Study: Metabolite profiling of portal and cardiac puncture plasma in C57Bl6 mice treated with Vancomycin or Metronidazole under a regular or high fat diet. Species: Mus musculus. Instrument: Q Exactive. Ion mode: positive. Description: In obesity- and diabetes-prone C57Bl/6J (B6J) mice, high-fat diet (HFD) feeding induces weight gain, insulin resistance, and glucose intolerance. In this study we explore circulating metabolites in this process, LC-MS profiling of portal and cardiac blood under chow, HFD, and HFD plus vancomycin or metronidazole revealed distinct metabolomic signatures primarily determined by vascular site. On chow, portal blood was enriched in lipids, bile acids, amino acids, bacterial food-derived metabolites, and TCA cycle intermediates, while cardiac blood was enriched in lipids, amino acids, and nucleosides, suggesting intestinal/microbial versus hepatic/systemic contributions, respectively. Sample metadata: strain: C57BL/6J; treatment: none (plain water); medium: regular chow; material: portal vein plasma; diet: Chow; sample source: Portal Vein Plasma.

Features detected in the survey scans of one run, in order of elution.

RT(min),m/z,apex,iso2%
1.55,219.173,8.8e5,-
1.55,536.162,5.8e5,-
1.55,621.305,1.2e6,8
1.55,628.189,9.2e5,38
1.55,634.535,6.9e5,-
1.55,610.535,2.8e5,-
1.55,339.287,2.2e5,-
1.55,516.424,2.1e5,-
1.56,337.271,2.0e5,-
1.56,72.701,4.3e5,-
1.57,682.357,7.8e5,-
1.57,554.172,7.7e5,30
1.57,373.094,1.9e5,-
1.57,657.336,1.8e5,-
1.58,488.391,1.8e5,-
1.58,371.098,1.1e6,-
1.58,72.701,5.0e5,-
1.58,419.313,3.0e5,-
1.58,72.700,2.8e5,-
1.59,223.062,5.1e5,-
1.59,393.203,3.5e5,-
1.59,409.181,2.6e5,44
1.60,576.328,5.3e5,11
1.60,463.127,3.2e5,27
1.60,445.117,2.1e5,25
1.60,377.226,4.8e5,12
1.60,202.016,3.9e5,-
1.60,363.250,3.4e5,-
1.60,297.080,3.0e5,-
1.60,248.021,1.8e5,-
1.61,474.376,2.5e5,-
1.61,558.396,4.2e5,-
1.62,420.329,6.4e5,-
1.62,353.118,3.3e5,-
1.62,172.114,1.8e6,4
1.62,415.302,1.6e6,-
1.62,446.344,4.0e5,-
1.62,544.381,3.7e5,-
1.62,460.360,3.7e5,-
1.62,732.483,2.7e5,-
